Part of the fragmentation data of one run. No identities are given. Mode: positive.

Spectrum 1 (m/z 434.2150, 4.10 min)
136.0749 | 100 / 110.0714 | 65 / 120.0798 | 25 / 130.0883 | 19 / 101.0686 | 19 / 162.1031 | 16 / 119.0478 | 16 / 195.0888 | 15 / 235.1201 | 15 / 255.1407 | 15 / 146.0610 | 13 / 167.0922 | 13 / 201.1268 | 13 / 285.1318 | 13 / 111.0731 | 12 / 400.1657 | 12 / 200.1021 | 12 / 282.1107 | 12 / 228.1312 | 11 / 257.1382 | 11 / 208.1229 | 11 / 369.1564 | 11

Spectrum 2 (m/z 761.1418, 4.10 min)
148.0586 | 100 / 185.1643 | 98 / 213.1596 | 89 / 261.1464 | 40 / 412.2186 | 30 / 110.0702 | 26 / 186.1305 | 25 / 284.1195 | 24 / 159.0932 | 23 / 129.1058 | 21 / 185.1286 | 20 / 479.7701 | 19 / 201.1169 | 18 / 478.2431 | 18 / 169.0936 | 17 / 542.2902 | 17 / 677.9589 | 17 / 377.7222 | 17 / 556.8238 | 17 / 639.6835 | 17 / 684.0552 | 16 / 255.0931 | 16

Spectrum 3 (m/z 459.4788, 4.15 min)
136.0751 | 100 / 110.0712 | 93 / 237.1225 | 54 / 120.0808 | 48 / 235.1179 | 43 / 166.0605 | 21 / 207.1230 | 18 / 147.1122 | 16 / 192.1011 | 16 / 174.0901 | 15 / 257.1379 | 15 / 130.0860 | 15 / 285.1327 | 14 / 195.0863 | 14 / 400.1592 | 13 / 129.1016 | 13 / 283.1430 | 12 / 238.1254 | 11 / 225.0974 | 10 / 162.1012 | 10 / 138.0661 | 9 / 246.1802 | 9

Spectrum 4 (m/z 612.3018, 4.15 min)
237.1229 | 100 / 235.1179 | 32 / 110.0710 | 31 / 136.0758 | 23 / 265.1183 | 20 / 120.0805 | 18 / 166.0595 | 13 / 238.1252 | 12 / 207.1227 | 11 / 257.1381 | 9 / 192.1005 | 9 / 147.1125 | 8 / 589.3268 | 8 / 193.0991 | 7 / 497.2093 | 7 / 400.1621 | 7 / 246.1814 | 6 / 285.1312 | 6 / 174.0912 | 5 / 283.1422 | 5 / 130.0846 | 5 / 540.7445 | 5

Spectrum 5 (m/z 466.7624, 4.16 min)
159.0896 | 100 / 204.1337 | 73 / 131.0816 | 68 / 183.1137 | 61 / 110.0715 | 48 / 136.0758 | 48 / 254.1460 | 46 / 207.1236 | 32 / 390.2162 | 32 / 147.1140 | 29 / 120.0824 | 28 / 132.0831 | 26 / 129.1032 | 25 / 391.2178 | 25 / 157.1320 | 25 / 130.0634 | 24 / 162.1042 | 23 / 451.6568 | 23 / 195.0900 | 22 / 173.1274 | 22 / 175.0867 | 21 / 160.0939 | 20

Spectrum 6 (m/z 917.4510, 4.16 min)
917.4467 | 100 / 237.1223 | 90 / 711.8612 | 74 / 712.3636 | 61 / 265.1176 | 54 / 785.3876 | 36 / 235.1190 | 32 / 246.1757 | 31 / 663.3228 | 28 / 712.8584 | 26 / 786.3848 | 23 / 120.0804 | 22 / 441.7081 | 22 / 589.3320 | 22 / 703.3447 | 22 / 110.0715 | 21 / 129.1003 | 20 / 497.2164 | 20 / 785.9001 | 19 / 726.3839 | 18 / 301.1479 | 18 / 166.0602 | 17

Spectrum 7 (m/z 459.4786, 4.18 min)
110.0711 | 100 / 136.0753 | 84 / 120.0805 | 53 / 237.1221 | 43 / 235.1178 | 38 / 166.0608 | 22 / 130.0859 | 18 / 207.1232 | 17 / 147.1122 | 17 / 285.1343 | 16 / 400.1607 | 15 / 257.1397 | 15 / 192.1006 | 14 / 174.0908 | 13 / 283.1429 | 12 / 129.1025 | 12 / 195.0866 | 11 / 162.1014 | 10 / 212.1176 | 9 / 198.0867 | 9 / 382.1498 | 9 / 121.0843 | 9

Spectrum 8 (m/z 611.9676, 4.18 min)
237.1225 | 100 / 235.1192 | 31 / 110.0710 | 25 / 265.1182 | 25 / 120.0796 | 24 / 136.0753 | 19 / 238.1262 | 12 / 207.1220 | 11 / 400.1567 | 11 / 166.0592 | 10 / 589.3266 | 10 / 147.1124 | 9 / 257.1373 | 9 / 130.0864 | 9 / 192.1017 | 8 / 497.2151 | 8 / 193.0947 | 7 / 246.1813 | 7 / 200.1025 | 7 / 285.1310 | 7 / 129.1012 | 7 / 382.1844 | 7

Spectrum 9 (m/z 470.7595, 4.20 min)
120.0807 | 100 / 446.2590 | 32 / 233.1633 | 26 / 248.1596 | 23 / 282.1426 | 16 / 207.1118 | 16 / 181.0971 | 15 / 147.1123 | 13 / 171.1118 | 12 / 199.1076 | 11 / 349.2074 | 10 / 121.0839 | 10 / 230.1495 | 8 / 129.1024 | 7 / 447.2628 | 7 / 130.0856 | 7 / 261.1584 | 7 / 249.1600 | 6 / 103.0537 | 6 / 234.1650 | 5 / 235.1061 | 5 / 359.1911 | 5

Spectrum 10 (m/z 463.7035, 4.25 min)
237.1215 | 100 / 136.0758 | 54 / 110.0695 | 48 / 235.1192 | 42 / 120.0791 | 35 / 207.1221 | 32 / 285.1341 | 29 / 166.0596 | 27 / 257.1379 | 26 / 192.0993 | 22 / 418.1737 | 21 / 382.1867 | 19 / 217.1280 | 16 / 202.0842 | 16 / 209.1192 | 14 / 129.0988 | 14 / 113.0726 | 14 / 172.9131 | 13 / 135.0707 | 12 / 245.1255 | 12 / 193.0991 | 12 / 281.1148 | 12

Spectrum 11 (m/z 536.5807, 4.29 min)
237.1212 | 100 / 110.0706 | 81 / 235.1157 | 40 / 136.0756 | 36 / 207.1195 | 34 / 130.0471 | 27 / 257.1378 | 25 / 174.0862 | 19 / 147.0761 | 19 / 129.0990 | 19 / 120.0818 | 16 / 223.0788 | 14 / 382.1859 | 13 / 197.1089 | 13 / 417.8456 | 13 / 185.1577 | 12 / 193.0983 | 12 / 265.1200 | 12 / 195.0857 | 11 / 311.1451 | 11 / 189.1243 | 11 / 157.0946 | 11

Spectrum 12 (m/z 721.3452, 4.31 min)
110.0717 | 100 / 599.7832 | 73 / 229.1208 | 68 / 245.1271 | 65 / 477.2110 | 58 / 541.2432 | 58 / 397.6832 | 49 / 721.3500 | 49 / 228.1346 | 49 / 285.1365 | 46 / 129.1032 | 41 / 382.1875 | 39 / 600.2819 | 38 / 563.2604 | 37 / 120.0845 | 37 / 369.1677 | 37 / 401.1587 | 36 / 432.1859 | 36 / 589.7695 | 34 / 554.2501 | 34 / 183.0775 | 34 / 485.2314 | 34

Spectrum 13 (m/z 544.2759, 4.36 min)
267.1150 | 100 / 203.1168 | 87 / 120.0807 | 58 / 129.1012 | 41 / 446.2568 | 32 / 171.1130 | 30 / 158.0949 | 29 / 231.1107 | 28 / 316.1997 | 26 / 282.1423 | 25 / 181.0985 | 25 / 207.1137 | 23 / 344.1941 | 23 / 248.1594 | 23 / 147.1122 | 21 / 268.1181 | 21 / 230.1477 | 21 / 186.0896 | 20 / 199.1088 | 20 / 295.1115 | 19 / 349.2034 | 19 / 340.1689 | 18

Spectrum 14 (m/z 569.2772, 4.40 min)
110.0707 | 100 / 237.1219 | 64 / 235.1160 | 61 / 156.0763 | 41 / 136.0721 | 28 / 227.1128 | 26 / 166.0595 | 23 / 400.1583 | 21 / 238.1245 | 21 / 228.1235 | 21 / 287.1345 | 19 / 436.1764 | 19 / 418.1829 | 19 / 174.0879 | 18 / 545.2150 | 18 / 120.0810 | 16 / 129.1018 | 16 / 193.0970 | 16 / 225.0986 | 16 / 345.1407 | 15 / 476.2302 | 15 / 84.0558 | 15

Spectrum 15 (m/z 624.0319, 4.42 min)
622.0289 | 100 / 540.0040 | 13 / 477.9881 | 6 / 558.0145 | 4 / 475.9919 | 3 / 393.9691 | 3 / 624.0330 | 2 / 455.9857 | 2 / 413.9754 | 2 / 331.9528 | 2 / 415.9716 | 2 / 541.0073 | 2 / 290.9254 | 1 / 289.9423 | 1

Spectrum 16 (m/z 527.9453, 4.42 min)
188.0691 | 100 / 251.1490 | 33 / 110.0716 | 31 / 223.1549 | 29 / 205.0949 | 21 / 146.0588 | 17 / 290.1634 | 16 / 189.0777 | 15 / 129.0982 | 15 / 130.0701 | 15 / 270.1379 | 14 / 159.0902 | 13 / 352.1937 | 13 / 384.8172 | 13 / 356.1412 | 11 / 169.0817 | 11 / 178.1339 | 11 / 240.1357 | 11 / 170.0607 | 11 / 410.2458 | 10 / 111.0763 | 10 / 409.1836 | 9

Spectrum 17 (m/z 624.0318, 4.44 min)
622.0287 | 100 / 540.0049 | 14 / 477.9879 | 6 / 558.0156 | 4 / 393.9695 | 3 / 475.9928 | 3 / 455.9851 | 3 / 331.9525 | 2 / 413.9760 | 2 / 624.0328 | 2 / 541.0076 | 2 / 415.9722 | 2 / 351.9586 | 2 / 289.9425 | 1 / 478.9879 | 1 / 290.9276 | 1

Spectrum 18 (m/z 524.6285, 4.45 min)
120.0806 | 100 / 233.1612 | 36 / 159.0754 | 28 / 256.1355 | 24 / 110.0725 | 23 / 132.0818 | 22 / 252.1345 | 22 / 234.1666 | 20 / 317.1712 | 19 / 159.1125 | 19 / 121.0874 | 17 / 270.1363 | 16 / 191.7817 | 16 / 321.1543 | 16 / 140.8268 | 15 / 271.1451 | 15 / 466.1834 | 15 / 173.1264 | 14 / 132.1040 | 14 / 88.0401 | 14 / 260.1563 | 14 / 178.1359 | 13

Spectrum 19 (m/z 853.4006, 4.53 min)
237.1224 | 100 / 265.1170 | 80 / 853.4061 | 50 / 235.1181 | 32 / 647.8089 | 26 / 120.0817 | 22 / 110.0718 | 22 / 598.2977 | 19 / 599.2856 | 19 / 648.3081 | 18 / 238.1248 | 18 / 589.2662 | 17 / 200.1011 | 16 / 228.1327 | 16 / 229.1186 | 15 / 246.1434 | 15 / 721.8437 | 14 / 794.8524 | 14 / 266.1172 | 13 / 412.1848 | 13 / 497.2102 | 13 / 589.7584 | 12

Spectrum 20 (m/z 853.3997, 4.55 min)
237.1236 | 100 / 265.1170 | 71 / 120.0796 | 35 / 235.1178 | 35 / 228.1357 | 30 / 648.3112 | 30 / 110.0720 | 22 / 589.7655 | 22 / 647.8073 | 21 / 622.0267 | 20 / 207.1233 | 19 / 648.8154 | 19 / 166.0596 | 17 / 468.2086 | 16 / 229.1149 | 16 / 136.0737 | 16 / 794.8497 | 15 / 721.3445 | 14 / 200.1017 | 14 / 266.1219 | 14 / 657.3137 | 14 / 436.1805 | 13

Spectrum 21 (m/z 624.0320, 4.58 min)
622.0290 | 100 / 540.0039 | 14 / 477.9873 | 5 / 558.0143 | 4 / 455.9853 | 3 / 393.9691 | 3 / 475.9908 | 3 / 413.9755 | 2 / 624.0320 | 2 / 415.9713 | 2 / 331.9528 | 2 / 541.0085 | 2 / 351.9591 | 1 / 289.9421 | 1 / 457.9822 | 1

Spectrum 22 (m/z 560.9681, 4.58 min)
188.0697 | 100 / 237.1333 | 34 / 146.0585 | 27 / 205.0977 | 27 / 189.0711 | 25 / 166.0597 | 24 / 350.2159 | 23 / 159.0906 | 19 / 220.1066 | 18 / 209.1406 | 14 / 227.1004 | 10 / 206.0975 | 10 / 251.1484 | 10 / 352.1966 | 10 / 451.2635 | 9 / 110.0708 | 9 / 356.1411 | 8 / 238.1358 | 8 / 145.0945 | 7 / 127.0898 | 7 / 171.1123 | 7 / 170.0593 | 7

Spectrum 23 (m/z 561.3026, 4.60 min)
188.0706 | 100 / 237.1345 | 48 / 146.0597 | 23 / 166.0603 | 22 / 159.0906 | 16 / 205.0962 | 16 / 220.1075 | 15 / 110.0711 | 14 / 350.2169 | 13 / 209.1386 | 9 / 238.1351 | 8 / 251.1476 | 7 / 240.1338 | 7 / 451.2632 | 7 / 189.0719 | 7 / 129.1011 | 7 / 227.1003 | 6 / 144.0797 | 5 / 290.1582 | 5 / 356.1459 | 5 / 318.1791 | 4 / 199.1076 | 4

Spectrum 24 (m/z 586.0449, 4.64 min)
558.0187 | 100 / 110.0702 | 59 / 586.0499 | 40 / 283.1500 | 32 / 237.1212 | 31 / 120.0839 | 30 / 136.0755 | 27 / 167.0871 | 25 / 559.0183 | 24 / 235.1238 | 24 / 238.1149 | 21 / 505.7528 | 21 / 299.1368 | 21 / 141.1006 | 20 / 313.1767 | 20 / 183.0742 | 20 / 358.1716 | 19 / 367.1389 | 19 / 92.8633 | 19 / 202.9734 | 18 / 305.1834 | 18 / 153.0992 | 18

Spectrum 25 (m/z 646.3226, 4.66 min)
251.1205 | 100 / 120.0800 | 74 / 104.0539 | 60 / 233.1668 | 55 / 129.1024 | 51 / 206.1016 | 49 / 181.0970 | 43 / 207.1117 | 41 / 175.1185 | 40 / 488.2930 | 39 / 173.1239 | 37 / 201.1219 | 37 / 279.1162 | 33 / 110.0705 | 32 / 343.1287 | 31 / 252.1244 | 30 / 261.1555 | 29 / 348.1940 | 29 / 644.0115 | 23 / 219.1360 | 22 / 183.1109 | 21 / 237.1224 | 21

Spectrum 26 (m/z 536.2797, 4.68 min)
251.1204 | 100 / 446.2588 | 48 / 120.0804 | 46 / 206.0989 | 44 / 279.1154 | 24 / 248.1597 | 24 / 252.1232 | 16 / 233.1629 | 15 / 104.0528 | 14 / 447.2617 | 14 / 282.1436 | 14 / 349.2043 | 12 / 330.1798 | 11 / 428.2474 | 11 / 359.1918 | 11 / 147.1119 | 11 / 171.1120 | 10 / 181.0965 | 10 / 207.1099 | 10 / 199.1073 | 9 / 230.1489 | 9 / 132.0799 | 9

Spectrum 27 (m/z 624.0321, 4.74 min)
622.0288 | 100 / 540.0048 | 11 / 477.9873 | 6 / 558.0147 | 4 / 393.9699 | 3 / 455.9861 | 3 / 475.9920 | 3 / 413.9749 | 2 / 624.0330 | 2 / 415.9704 | 2 / 331.9523 | 2 / 541.0063 | 2 / 351.9587 | 1 / 289.9423 | 1 / 457.9786 | 1 / 287.9456 | 1 / 353.9529 | 1

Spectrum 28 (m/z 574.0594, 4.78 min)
237.1328 | 100 / 159.0921 | 73 / 220.1070 | 43 / 238.1371 | 30 / 110.0713 | 30 / 350.2183 | 28 / 186.1209 | 27 / 129.1012 | 26 / 209.1375 | 25 / 170.0602 | 22 / 227.1014 | 22 / 169.1017 | 22 / 399.2348 | 21 / 380.1952 | 21 / 429.1901 | 20 / 254.1479 | 20 / 160.0930 | 20 / 166.0632 | 20 / 187.1418 | 19 / 285.1913 | 19 / 136.0745 | 18 / 138.0637 | 18

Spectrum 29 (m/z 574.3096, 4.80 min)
237.1317 | 100 / 251.1502 | 81 / 166.0620 | 79 / 129.1036 | 71 / 110.0715 | 63 / 209.1373 | 47 / 220.1080 | 46 / 159.0939 | 46 / 451.2607 | 46 / 214.1183 | 42 / 285.1906 | 33 / 132.0803 | 33 / 351.2176 | 31 / 187.1264 | 31 / 572.0294 | 29 / 441.2809 | 29 / 238.1344 | 27 / 221.1068 | 25 / 454.7439 | 25 / 186.1229 | 25 / 470.3159 | 24 / 355.1659 | 23

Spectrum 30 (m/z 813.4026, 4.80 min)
216.0976 | 100 / 284.1288 | 70 / 213.0833 | 43 / 622.0290 | 36 / 110.0696 | 35 / 344.1577 | 35 / 605.2770 | 34 / 275.1239 | 34 / 261.1551 | 32 / 199.0688 | 30 / 233.1232 | 30 / 105.0674 | 29 / 201.1163 | 28 / 395.1625 | 27 / 120.0803 | 27 / 327.1267 | 27 / 484.2489 | 25 / 526.2620 | 25 / 156.0753 | 25 / 214.0870 | 25 / 709.3484 | 24 / 188.1012 | 23

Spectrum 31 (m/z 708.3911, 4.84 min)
233.1642 | 100 / 120.0807 | 75 / 261.1586 | 64 / 129.1014 | 30 / 234.1679 | 21 / 262.1613 | 16 / 332.1956 | 16 / 216.1323 | 16 / 270.1441 | 15 / 288.1546 | 15 / 310.1733 | 13 / 611.3358 | 13 / 237.1328 | 12 / 397.2084 | 11 / 498.2508 | 10 / 240.1336 | 10 / 159.0763 | 10 / 428.2124 | 9 / 410.2022 | 9 / 317.1797 | 8 / 402.2160 | 7 / 121.0827 | 7

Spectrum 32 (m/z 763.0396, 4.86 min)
267.1476 | 100 / 120.0802 | 39 / 213.0866 | 27 / 129.1050 | 21 / 121.0820 | 20 / 471.3272 | 18 / 226.1531 | 15 / 277.1168 | 15 / 295.1446 | 15 / 298.1479 | 14 / 268.1498 | 14 / 171.1090 | 13 / 387.2190 | 13 / 346.1393 | 12 / 640.2740 | 12 / 296.1428 | 12 / 269.1554 | 11 / 104.0535 | 11 / 246.1767 | 11 / 579.3074 | 11 / 229.0229 | 11 / 325.2230 | 11

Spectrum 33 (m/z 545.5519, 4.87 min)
237.1325 | 100 / 159.0904 | 75 / 129.1031 | 64 / 186.1227 | 47 / 170.0589 | 41 / 220.1060 | 39 / 209.1387 | 37 / 171.1115 | 31 / 223.1516 | 29 / 110.0724 | 28 / 471.2685 | 28 / 130.0676 | 27 / 166.0617 | 25 / 251.1491 | 24 / 356.1460 | 22 / 258.1464 | 21 / 285.1906 | 19 / 516.3166 | 19 / 343.1844 | 17 / 199.1072 | 17 / 355.1737 | 17 / 132.0796 | 17

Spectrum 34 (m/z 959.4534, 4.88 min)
408.1942 | 100 / 318.1638 | 96 / 295.1093 | 71 / 959.4556 | 59 / 267.1164 | 40 / 624.2858 | 39 / 642.2906 | 39 / 465.2307 | 34 / 199.1076 | 27 / 409.1953 | 26 / 477.2126 | 23 / 478.2224 | 22 / 319.1671 | 21 / 495.2220 | 20 / 614.2958 | 20 / 296.1134 | 19 / 431.2397 | 19 / 390.1792 | 16 / 364.1322 | 15 / 596.2911 | 14 / 551.3062 | 13 / 156.0748 | 12

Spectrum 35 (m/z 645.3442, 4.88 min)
159.0906 | 100 / 237.1326 | 99 / 350.2156 | 82 / 166.0620 | 62 / 220.1079 | 58 / 110.0712 | 57 / 451.2624 | 53 / 175.1060 | 48 / 129.1013 | 42 / 186.1231 | 39 / 251.1487 | 30 / 238.1393 | 27 / 380.1860 | 27 / 328.1498 | 23 / 357.1436 | 22 / 355.1715 | 21 / 452.2671 | 21 / 214.1190 | 21 / 199.1068 | 20 / 130.0613 | 20 / 512.3094 | 20 / 369.2127 | 19

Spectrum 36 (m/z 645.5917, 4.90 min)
237.1333 | 100 / 159.0910 | 91 / 166.0599 | 63 / 350.2168 | 56 / 220.1064 | 41 / 451.2681 | 39 / 110.0699 | 34 / 209.1402 | 34 / 129.1028 | 32 / 644.0043 | 27 / 201.1207 | 22 / 173.0892 | 22 / 223.1573 | 20 / 132.0784 | 19 / 186.1226 | 19 / 180.1141 | 18 / 251.1499 | 18 / 356.1441 | 17 / 472.2521 | 17 / 352.1930 | 17 / 138.0659 | 16 / 425.8886 | 16

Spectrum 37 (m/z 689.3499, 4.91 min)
129.1031 | 100 / 622.0240 | 81 / 110.0714 | 79 / 397.2069 | 72 / 212.1019 | 65 / 132.0994 | 51 / 283.1506 | 48 / 351.1940 | 43 / 414.2275 | 43 / 237.1248 | 40 / 582.0122 | 39 / 186.0857 | 38 / 120.0808 | 37 / 104.0514 | 37 / 157.0934 | 35 / 183.1471 | 35 / 200.1739 | 34 / 610.3463 | 34 / 213.0976 | 33 / 538.2342 | 32 / 415.2321 | 31 / 184.1031 | 31

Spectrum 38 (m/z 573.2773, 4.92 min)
283.1375 | 100 / 212.1014 | 77 / 330.1266 | 70 / 203.1373 | 68 / 215.1004 | 48 / 159.0770 | 44 / 132.1007 | 44 / 131.0813 | 29 / 483.2542 | 29 / 351.2025 | 27 / 183.1124 | 27 / 284.1449 | 26 / 187.1087 | 24 / 463.2029 | 22 / 385.1770 | 22 / 427.1780 | 21 / 167.0827 | 21 / 330.1796 | 21 / 173.1275 | 21 / 231.0921 | 19 / 110.0731 | 19 / 229.1302 | 17

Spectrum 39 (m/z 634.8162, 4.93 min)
237.1335 | 100 / 129.1031 | 49 / 416.2642 | 47 / 209.1380 | 42 / 350.2198 | 41 / 159.0894 | 37 / 166.0614 | 35 / 227.1754 | 34 / 283.1363 | 34 / 244.0947 | 33 / 110.0735 | 33 / 186.1251 | 32 / 158.0905 | 30 / 220.1052 | 28 / 232.1414 | 28 / 251.1541 | 27 / 310.1439 | 27 / 199.1784 | 24 / 417.2623 | 22 / 215.1162 | 22 / 414.1744 | 22 / 258.1062 | 22

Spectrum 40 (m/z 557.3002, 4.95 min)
120.0797 | 100 / 110.0712 | 97 / 129.1027 | 55 / 323.2420 | 36 / 251.1461 | 34 / 209.1007 | 31 / 469.3132 | 28 / 183.1452 | 28 / 136.0752 | 26 / 200.1749 | 25 / 441.3207 | 25 / 166.0606 | 24 / 223.1564 | 22 / 242.1507 | 22 / 181.1073 | 22 / 270.1819 | 22 / 470.3104 | 21 / 322.1877 | 20 / 437.2122 | 20 / 132.0995 | 20 / 276.1313 | 20 / 197.1628 | 20

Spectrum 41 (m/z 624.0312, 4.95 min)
622.0290 | 100 / 540.0047 | 12 / 558.0148 | 5 / 477.9879 | 5 / 393.9683 | 4 / 475.9903 | 3 / 624.0312 | 3 / 455.9871 | 3 / 331.9534 | 2 / 415.9693 | 2 / 541.0071 | 2 / 413.9750 | 1 / 351.9596 | 1 / 289.9423 | 1

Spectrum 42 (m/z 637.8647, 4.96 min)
227.1735 | 100 / 199.1795 | 94 / 602.0197 | 49 / 185.1634 | 44 / 120.0807 | 42 / 129.1006 | 41 / 187.0872 | 27 / 227.1130 | 26 / 221.1318 | 26 / 192.0746 | 25 / 237.1327 | 24 / 268.1391 | 24 / 326.2447 | 24 / 284.1358 | 23 / 110.0688 | 22 / 172.1129 | 22 / 213.1613 | 21 / 159.0884 | 20 / 344.1804 | 20 / 228.1682 | 19 / 261.1609 | 19 / 573.2971 | 19

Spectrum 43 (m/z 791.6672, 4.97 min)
237.1339 | 100 / 166.0578 | 59 / 173.0890 | 44 / 129.1046 | 44 / 201.0872 | 40 / 350.2108 | 37 / 758.4161 | 34 / 602.3234 | 32 / 238.1323 | 32 / 729.9325 | 28 / 110.0726 | 27 / 159.0932 | 27 / 659.3477 | 26 / 120.0804 | 25 / 295.1486 | 25 / 428.2137 | 25 / 220.1043 | 25 / 214.1138 | 25 / 284.1229 | 23 / 451.2675 | 23 / 227.0999 | 23 / 540.0109 | 23

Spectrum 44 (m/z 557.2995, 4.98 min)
120.0804 | 100 / 110.0712 | 63 / 469.3086 | 48 / 183.1480 | 44 / 185.1635 | 37 / 223.1486 | 34 / 481.2101 | 31 / 192.0723 | 31 / 209.1035 | 28 / 251.1460 | 27 / 132.1011 | 26 / 171.1122 | 25 / 327.1725 | 24 / 129.1022 | 24 / 492.2945 | 23 / 366.1770 | 23 / 310.2219 | 22 / 322.1904 | 21 / 228.1694 | 21 / 141.0963 | 20 / 175.0710 | 20 / 136.0822 | 19

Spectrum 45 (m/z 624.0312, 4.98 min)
622.0286 | 100 / 540.0043 | 11 / 477.9867 | 6 / 558.0148 | 4 / 393.9691 | 4 / 455.9858 | 4 / 475.9919 | 3 / 624.0311 | 3 / 413.9756 | 2 / 331.9517 | 2 / 415.9696 | 2 / 541.0071 | 2 / 351.9594 | 2 / 289.9420 | 2 / 457.9807 | 1 / 353.9544 | 1

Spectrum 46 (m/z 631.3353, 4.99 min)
237.1327 | 100 / 350.2164 | 71 / 220.1059 | 71 / 159.0896 | 60 / 129.1037 | 51 / 451.2614 | 42 / 166.0608 | 39 / 186.1235 | 27 / 452.2660 | 27 / 209.1360 | 25 / 356.1413 | 25 / 223.1528 | 25 / 229.1180 | 24 / 164.1174 | 22 / 175.1182 | 20 / 258.1130 | 20 / 382.2045 | 20 / 251.1451 | 19 / 120.0819 | 19 / 171.1102 | 18 / 355.1678 | 18 / 215.0991 | 17

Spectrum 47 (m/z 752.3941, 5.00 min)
237.1338 | 100 / 244.0930 | 28 / 166.0598 | 28 / 159.0898 | 26 / 350.2177 | 26 / 209.1376 | 25 / 189.1221 | 21 / 238.1346 | 20 / 451.2660 | 20 / 315.1263 | 19 / 157.1310 | 17 / 187.0740 | 17 / 214.1176 | 17 / 351.2256 | 15 / 380.1886 | 14 / 110.0695 | 14 / 220.1084 | 14 / 232.1269 | 13 / 129.1042 | 12 / 258.1072 | 12 / 217.0836 | 12 / 201.1172 | 11

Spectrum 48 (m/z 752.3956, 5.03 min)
237.1338 | 100 / 189.1217 | 46 / 350.2172 | 45 / 166.0605 | 41 / 451.2644 | 36 / 244.0921 | 36 / 220.1072 | 29 / 102.0549 | 27 / 159.0915 | 27 / 129.1020 | 23 / 187.0706 | 22 / 209.1393 | 22 / 214.1178 | 19 / 238.1370 | 18 / 157.1329 | 17 / 110.0709 | 17 / 185.1273 | 14 / 315.1287 | 14 / 245.0751 | 14 / 186.1232 | 13 / 738.9017 | 12 / 433.2540 | 12

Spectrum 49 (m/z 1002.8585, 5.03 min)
237.1333 | 100 / 350.2177 | 55 / 451.2643 | 38 / 428.2123 | 34 / 166.0598 | 31 / 189.1220 | 31 / 315.1299 | 28 / 185.1296 | 25 / 738.9004 | 24 / 682.3679 | 23 / 220.1063 | 21 / 682.8653 | 21 / 157.1328 | 21 / 831.9429 | 21 / 244.0925 | 19 / 238.1383 | 18 / 371.1945 | 17 / 214.1224 | 16 / 832.4514 | 16 / 102.0548 | 16 / 159.0908 | 16 / 260.1592 | 15

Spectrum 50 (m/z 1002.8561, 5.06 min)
237.1335 | 100 / 350.2175 | 63 / 315.1295 | 51 / 451.2642 | 46 / 244.0919 | 39 / 189.1229 | 35 / 157.1365 | 27 / 673.3579 | 27 / 428.2108 | 26 / 260.1584 | 25 / 185.1280 | 24 / 738.9064 | 24 / 452.2674 | 22 / 166.0610 | 21 / 238.1331 | 21 / 102.0555 | 17 / 220.1073 | 17 / 831.9460 | 17 / 201.0866 | 16 / 209.1396 | 15 / 682.8583 | 14 / 503.2429 | 14

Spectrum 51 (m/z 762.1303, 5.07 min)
237.1340 | 100 / 451.2675 | 39 / 166.0602 | 38 / 110.0703 | 37 / 129.1013 | 36 / 238.1406 | 30 / 739.9688 | 30 / 220.1041 | 29 / 223.1580 | 28 / 227.1019 | 28 / 325.1953 | 25 / 209.1393 | 24 / 350.2180 | 24 / 187.0700 | 23 / 159.0926 | 23 / 242.1499 | 20 / 343.1581 | 20 / 455.1763 | 19 / 258.1446 | 19 / 650.3802 | 19 / 178.1323 | 18 / 201.1234 | 18

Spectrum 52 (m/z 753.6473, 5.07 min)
237.1337 | 100 / 189.1229 | 47 / 350.2171 | 47 / 220.1094 | 37 / 166.0613 | 35 / 244.0914 | 32 / 187.0701 | 28 / 159.0894 | 26 / 451.2644 | 25 / 209.1393 | 24 / 102.0545 | 21 / 129.1011 | 20 / 214.1188 | 18 / 110.0703 | 18 / 185.1283 | 16 / 258.1064 | 15 / 315.1313 | 14 / 157.1323 | 13 / 352.1954 | 13 / 238.1364 | 13 / 201.0873 | 12 / 186.1238 | 12

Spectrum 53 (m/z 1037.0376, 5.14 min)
430.2252 | 100 / 412.2145 | 98 / 428.2139 | 84 / 503.2443 | 72 / 315.1288 | 71 / 543.3128 | 71 / 244.0921 | 64 / 258.1459 | 60 / 189.1235 | 48 / 1013.5661 | 43 / 359.1893 | 41 / 525.3030 | 40 / 735.8775 | 38 / 201.0864 | 38 / 729.3882 | 38 / 371.1902 | 37 / 400.2173 | 35 / 942.9801 | 35 / 431.2272 | 34 / 315.1572 | 33 / 736.3823 | 32 / 943.4879 | 32

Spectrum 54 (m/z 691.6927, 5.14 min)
412.2209 | 100 / 129.1021 | 46 / 244.0926 | 44 / 313.1507 | 36 / 602.0191 | 33 / 189.1245 | 32 / 173.0908 | 32 / 430.2268 | 31 / 258.1408 | 31 / 344.1378 | 28 / 131.0797 | 28 / 622.0241 | 27 / 341.1799 | 26 / 185.1270 | 26 / 185.1634 | 25 / 525.2958 | 25 / 540.0068 | 25 / 209.1025 | 24 / 213.1238 | 24 / 186.1268 | 24 / 258.1095 | 24 / 173.1262 | 23

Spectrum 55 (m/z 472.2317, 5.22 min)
251.1203 | 100 / 120.0806 | 60 / 206.0986 | 44 / 279.1149 | 39 / 330.1791 | 27 / 104.0530 | 25 / 171.1120 | 22 / 121.0827 | 18 / 300.1536 | 17 / 282.1434 | 17 / 252.1259 | 17 / 318.1649 | 17 / 221.1125 | 14 / 185.0921 | 14 / 207.1086 | 14 / 199.1071 | 14 / 233.1637 | 14 / 261.1599 | 14 / 231.0972 | 12 / 348.1366 | 11 / 381.1593 | 11 / 203.1035 | 11

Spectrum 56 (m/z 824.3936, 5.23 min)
318.1664 | 100 / 199.1087 | 52 / 171.1117 | 38 / 120.0785 | 37 / 110.0716 | 34 / 319.1669 | 31 / 282.1417 | 30 / 337.1987 | 27 / 221.1118 | 25 / 493.2490 | 20 / 365.1917 | 18 / 465.2393 | 17 / 436.2274 | 15 / 300.1554 | 13 / 181.0973 | 13 / 200.1061 | 12 / 594.2949 | 12 / 623.2921 | 12 / 283.1541 | 12 / 347.1711 | 11 / 466.2358 | 11 / 408.2318 | 11

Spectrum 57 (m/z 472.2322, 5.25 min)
251.1207 | 100 / 120.0807 | 65 / 206.0982 | 41 / 330.1807 | 36 / 279.1134 | 30 / 171.1128 | 25 / 104.0546 | 25 / 233.1640 | 24 / 300.1531 | 16 / 252.1226 | 15 / 132.0799 | 15 / 318.1670 | 12 / 199.1069 | 11 / 348.1940 | 11 / 185.0914 | 11 / 207.1104 | 11 / 353.1682 | 11 / 231.0990 | 9 / 282.1448 | 9 / 183.1145 | 9 / 280.1191 | 9 / 130.0647 | 8

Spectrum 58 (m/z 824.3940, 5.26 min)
318.1656 | 100 / 300.1576 | 47 / 120.0797 | 45 / 337.1973 | 43 / 199.1084 | 42 / 110.0696 | 39 / 209.1028 | 32 / 171.1087 | 31 / 365.1947 | 28 / 413.1861 | 25 / 282.1416 | 23 / 319.1658 | 23 / 221.1107 | 20 / 213.1541 | 20 / 231.0919 | 19 / 437.2309 | 19 / 217.1146 | 19 / 408.2313 | 19 / 212.1048 | 19 / 129.1005 | 18 / 192.1123 | 17 / 301.1573 | 17

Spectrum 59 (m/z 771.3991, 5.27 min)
185.1635 | 100 / 270.1788 | 79 / 186.1661 | 44 / 213.1596 | 40 / 120.0818 | 34 / 313.2198 | 28 / 242.1461 | 26 / 129.1010 | 25 / 341.2164 | 25 / 251.1517 | 24 / 611.3111 | 23 / 246.1415 | 21 / 209.1076 | 19 / 271.1822 | 17 / 389.2163 | 17 / 682.3442 | 16 / 492.2928 | 15 / 342.2254 | 15 / 129.0657 | 14 / 159.0911 | 14 / 239.1835 | 14 / 591.2642 | 13

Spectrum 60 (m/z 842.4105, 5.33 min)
217.1197 | 100 / 279.1157 | 88 / 461.2141 | 66 / 251.1199 | 43 / 608.2891 | 41 / 129.1013 | 30 / 120.0817 | 27 / 496.1980 | 26 / 330.1789 | 25 / 462.2202 | 24 / 280.1209 | 24 / 348.1315 | 23 / 479.2358 | 21 / 235.1068 | 21 / 366.1473 | 20 / 495.2129 | 18 / 207.1109 | 18 / 348.1889 | 18 / 353.1678 | 18 / 513.2205 | 17 / 364.1855 | 17 / 627.2988 | 17

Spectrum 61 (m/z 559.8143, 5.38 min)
227.1745 | 100 / 199.1788 | 94 / 130.0490 | 61 / 284.1375 | 58 / 248.1241 | 58 / 130.0631 | 50 / 147.0771 | 50 / 171.1479 | 47 / 326.2438 | 44 / 136.0763 | 40 / 256.1439 | 31 / 385.1899 | 30 / 159.0907 | 29 / 513.2404 | 28 / 531.2526 | 28 / 213.0851 | 27 / 230.1124 | 26 / 170.0420 | 25 / 183.1465 | 25 / 261.1255 | 23 / 327.2458 | 23 / 207.1254 | 20

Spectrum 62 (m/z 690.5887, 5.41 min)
120.0810 | 100 / 251.1205 | 65 / 110.0722 | 44 / 104.0550 | 43 / 206.0971 | 39 / 207.1121 | 32 / 279.1145 | 31 / 129.1023 | 30 / 252.1253 | 30 / 228.1304 | 29 / 602.0205 | 26 / 171.1088 | 23 / 130.0679 | 22 / 622.0273 | 22 / 539.9979 | 21 / 159.0898 | 21 / 200.1022 | 19 / 406.2135 | 19 / 329.1710 | 18 / 233.1641 | 18 / 230.1522 | 18 / 237.1275 | 17

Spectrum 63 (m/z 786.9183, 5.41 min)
159.0912 | 100 / 129.1010 | 72 / 185.1636 | 58 / 186.1215 | 47 / 120.0805 | 43 / 110.0690 | 38 / 132.0817 | 37 / 130.0659 | 34 / 214.1198 | 29 / 356.1998 | 29 / 315.1543 | 28 / 251.1441 | 28 / 712.4116 | 28 / 227.1000 | 25 / 245.1377 | 25 / 272.1641 | 25 / 217.0801 | 25 / 240.1329 | 25 / 199.1070 | 24 / 173.0908 | 24 / 496.1960 | 23 / 228.1290 | 23

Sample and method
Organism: Homo sapiens
Acquired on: maXis
Material: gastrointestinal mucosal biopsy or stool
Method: aqueous extract, maXis
Study: Human dataset
